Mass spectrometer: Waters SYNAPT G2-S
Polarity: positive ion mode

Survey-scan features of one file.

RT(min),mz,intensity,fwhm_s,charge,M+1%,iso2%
7.84,247.132,2.7e3,15,-,-,-
7.84,107.085,2.6e3,13,-,-,-
7.84,556.762,2.3e3,14,-,-,-
7.84,374.202,2.3e3,19,-,-,-
7.84,135.116,2.1e3,11,-,-,-
7.84,398.289,2.1e3,24,-,-,-
7.84,71.085,2.0e3,10,-,-,-
7.88,151.075,2.7e3,12,-,-,-
7.88,797.321,2.6e3,12,-,-,-
7.88,179.143,2.5e3,9,-,-,-
7.88,207.174,2.5e3,10,-,-,-
7.88,237.148,2.4e3,15,-,-,-
7.88,403.151,2.1e3,24,-,-,-
7.98,204.079,2.3e3,13,-,-,-
7.98,185.570,2.2e3,8,-,-,-
7.98,183.103,2.0e3,13,-,-,-
7.98,292.039,1.8e3,8,-,-,-
8.02,507.075,2.6e3,11,-,-,-
8.02,170.095,1.7e3,38,-,-,-
8.02,509.075,1.5e3,11,-,-,-
8.05,359.219,2.4e3,17,-,-,-
8.05,281.149,1.9e3,11,-,-,-
8.05,703.351,1.5e3,13,-,-,-
8.05,717.367,1.3e3,15,-,-,-
8.05,171.992,1.2e3,28,-,-,-
8.08,112.956,2.3e3,43,-,-,-
8.08,158.002,2.1e3,56,-,-,-
8.08,259.168,1.7e3,19,-,-,-
8.08,389.192,1.4e3,19,-,-,-
8.08,111.968,1.2e3,21,-,-,-
8.13,158.961,2.3e3,56,-,-,-
8.13,255.157,2.2e3,15,-,-,-
8.13,355.190,1.9e3,15,-,-,-
8.13,96.961,1.8e3,51,-,-,-
8.13,102.013,1.7e3,38,-,-,-
8.13,337.180,1.6e3,38,-,-,-
8.13,130.008,1.3e3,32,-,-,-
8.13,424.176,1.2e3,17,-,-,-
8.13,159.969,1.2e3,36,-,-,-
8.13,297.184,1.1e3,15,-,-,-
8.13,236.938,1.0e3,26,-,-,-
8.13,97.969,8.7e2,13,-,-,-
8.13,467.143,7.2e2,15,-,-,-
8.16,141.958,2.5e3,64,-,-,-
8.16,285.219,2.1e3,8,-,-,-
8.16,425.129,1.7e3,26,-,-,-
8.16,392.156,1.6e3,10,-,-,-
8.16,154.990,1.6e3,54,-,-,-
8.16,415.149,1.3e3,26,-,-,-
8.16,334.209,1.2e3,23,-,-,-
8.16,275.162,1.1e3,23,-,-,-
8.16,258.886,1.0e3,17,-,-,-
8.16,317.048,9.0e2,16,-,-,-
8.16,104.009,8.5e2,47,-,-,-
8.20,258.242,1.8e3,10,-,-,-
8.20,208.943,1.6e3,49,-,-,-
8.20,143.040,1.5e3,49,-,-,-
8.20,286.273,1.5e3,9,-,-,-
8.20,259.893,9.1e2,21,-,-,-
8.20,487.209,7.8e2,21,-,-,-
8.20,279.156,7.8e2,19,-,-,-
8.20,142.967,6.8e2,14,-,-,-
8.23,122.019,2.7e3,62,-,-,-
8.23,89.940,1.7e3,43,-,-,-
8.23,311.219,1.4e3,16,-,-,-
8.23,125.962,1.2e3,32,-,-,-
8.23,426.138,1.2e3,15,-,-,-
8.23,213.888,1.1e3,40,-,-,-
8.23,298.345,9.5e2,10,-,-,-
8.23,365.142,8.8e2,10,-,-,-
8.23,90.948,8.1e2,12,-,-,-
8.23,329.173,7.1e2,17,-,-,-
8.27,277.177,2.2e3,14,-,-,-
8.27,145.035,2.2e3,60,-,-,-
8.27,247.241,2.0e3,75,-,-,-
8.27,300.288,1.9e3,12,-,-,-
8.27,178.122,1.5e3,75,-,-,-
8.27,323.182,1.5e3,14,-,-,-
8.27,249.184,1.3e3,8,-,-,-
8.27,107.950,9.6e2,15,-,-,-
8.27,267.193,9.4e2,12,-,-,-
8.27,261.147,8.5e2,17,-,-,-
8.27,124.087,8.1e2,12,-,-,-
8.27,464.174,7.0e2,12,-,-,-
8.30,359.181,2.5e3,10,-,-,-
8.30,319.189,2.3e3,12,-,-,-
8.30,171.138,2.3e3,10,-,-,-
8.30,309.205,2.2e3,38,-,-,-
8.30,453.151,1.9e3,19,-,-,-
8.30,283.167,1.3e3,30,-,-,-
8.30,194.117,1.1e3,26,-,-,-
8.30,266.255,1.1e3,43,-,-,-
8.30,297.131,1.1e3,16,-,-,-
8.30,190.933,1.1e3,28,-,-,-
8.30,237.184,1.0e3,17,-,-,-
8.34,469.160,2.0e3,14,-,-,-
8.34,321.205,1.3e3,14,-,-,-
8.34,179.106,1.3e3,45,-,-,-
8.34,301.178,1.2e3,10,-,-,-
8.34,352.193,1.0e3,12,-,-,-
8.34,165.982,9.3e2,12,-,-,-
8.37,435.141,2.7e3,11,-,-,-
8.37,145.065,2.1e3,10,-,-,-
8.37,453.188,2.0e3,14,-,-,-
8.37,269.173,1.1e3,13,-,-,-
8.41,155.085,2.7e3,10,-,-,-
8.41,367.207,2.6e3,11,-,-,-
8.41,159.080,2.5e3,8,-,-,-
8.41,129.069,2.3e3,11,-,-,-
8.41,199.112,1.5e3,9,-,-,-
8.41,183.080,1.4e3,13,-,-,-
8.41,399.212,1.4e3,40,-,-,-
8.41,316.199,1.3e3,11,-,-,-
8.41,393.205,1.1e3,16,-,-,-
8.41,440.153,7.6e2,16,-,-,-
8.41,121.029,6.2e2,19,-,-,-
8.44,345.203,1.1e3,43,-,-,-
8.44,265.178,8.5e2,19,-,-,-
8.49,146.980,1.5e3,64,-,-,-
8.49,247.167,1.0e3,19,-,-,-
8.52,107.086,2.4e3,9,-,-,-
8.52,562.302,2.3e3,9,-,-,-
8.52,297.184,1.2e3,32,-,-,-
8.52,155.974,1.2e3,62,-,-,-
8.52,103.956,9.2e2,56,-,-,-
8.55,447.281,2.6e3,14,-,-,-
8.55,493.257,2.1e3,14,-,-,-
8.55,369.196,1.0e3,21,-,-,-
8.59,551.319,2.6e3,10,-,-,-
8.59,153.127,2.0e3,12,-,-,-
8.59,463.262,1.7e3,14,-,-,-
8.59,662.459,1.6e3,47,-,-,-
8.59,353.172,1.5e3,15,-,-,-
8.59,503.307,8.2e2,12,-,-,-
8.59,393.163,8.1e2,21,-,-,-
8.59,148.962,7.3e2,45,-,-,-
8.62,400.340,2.5e3,8,-,-,-
8.62,259.205,2.1e3,14,-,-,-
8.62,184.001,1.8e3,96,-,-,-
8.62,121.966,1.1e3,56,-,-,-
8.62,367.154,1.0e3,21,-,-,-
8.66,642.420,2.5e3,43,-,-,-
8.66,217.104,2.5e3,100,-,-,-
8.66,296.294,2.2e3,12,-,-,-
8.66,331.188,1.8e3,51,-,-,-
8.66,297.241,1.6e3,38,-,-,-
8.66,195.137,1.4e3,25,-,-,-
8.66,313.180,1.4e3,12,-,-,-
8.66,664.433,1.3e3,29,-,-,-
8.66,265.178,1.3e3,13,-,-,-
8.66,405.134,1.3e3,56,-,-,-
8.66,325.234,1.3e3,19,-,-,-
8.66,371.182,1.2e3,38,-,-,-
8.66,392.156,1.2e3,23,-,-,-
8.66,200.201,1.1e3,13,-,-,-
8.69,466.351,2.2e3,10,-,-,-
8.69,647.929,1.8e3,21,-,-,-
8.69,373.199,1.6e3,34,-,-,-
8.69,137.964,1.1e3,60,-,-,-
8.69,393.295,9.5e2,15,-,-,-
8.73,171.149,2.2e3,102,-,-,-
8.73,237.146,2.2e3,11,-,-,-
8.73,215.125,2.2e3,102,-,-,-
8.73,661.955,2.0e3,49,-,-,-
8.73,307.187,1.8e3,34,-,-,-
8.73,620.440,1.4e3,45,-,-,-
8.73,367.187,9.9e2,15,-,-,-
8.73,443.203,8.0e2,21,-,-,-
8.76,209.154,2.2e3,11,-,-,-
8.76,259.167,1.8e3,15,-,-,-
8.76,642.923,1.8e3,40,-,-,-
8.76,339.191,1.8e3,22,-,-,-
8.76,628.952,1.5e3,36,-,-,-
8.76,261.130,1.1e3,58,-,-,-
8.76,194.117,9.9e2,17,-,-,-
8.76,467.141,9.1e2,19,-,-,-
8.76,171.100,8.2e2,15,-,-,-
8.81,675.350,2.5e3,7,-,-,-
8.81,659.478,1.7e3,43,-,-,-
8.81,420.186,1.3e3,45,-,-,-
8.81,701.411,8.5e2,15,-,-,-
8.84,647.935,2.7e3,26,-,-,-
8.84,355.186,2.0e3,40,-,-,-
8.84,283.187,1.8e3,11,-,-,-
8.84,453.149,1.8e3,25,-,-,-
8.84,607.441,1.8e3,45,-,-,-
8.84,403.244,1.7e3,11,-,-,-
8.84,713.979,1.4e3,19,2,99,-
8.84,672.424,1.3e3,15,-,-,-
8.84,245.151,1.3e3,17,-,-,-
8.84,126.958,1.2e3,17,-,-,-
8.84,379.245,1.2e3,19,-,-,-
8.87,302.268,2.7e3,10,-,-,-
8.87,144.982,2.4e3,111,-,-,-
8.87,275.162,2.1e3,12,-,-,-
8.87,452.158,1.4e3,54,-,-,-
8.87,373.195,1.4e3,21,-,-,-
8.87,711.502,1.4e3,19,2,70,-
8.87,135.970,1.3e3,73,-,-,-
8.87,143.981,1.3e3,68,-,-,-
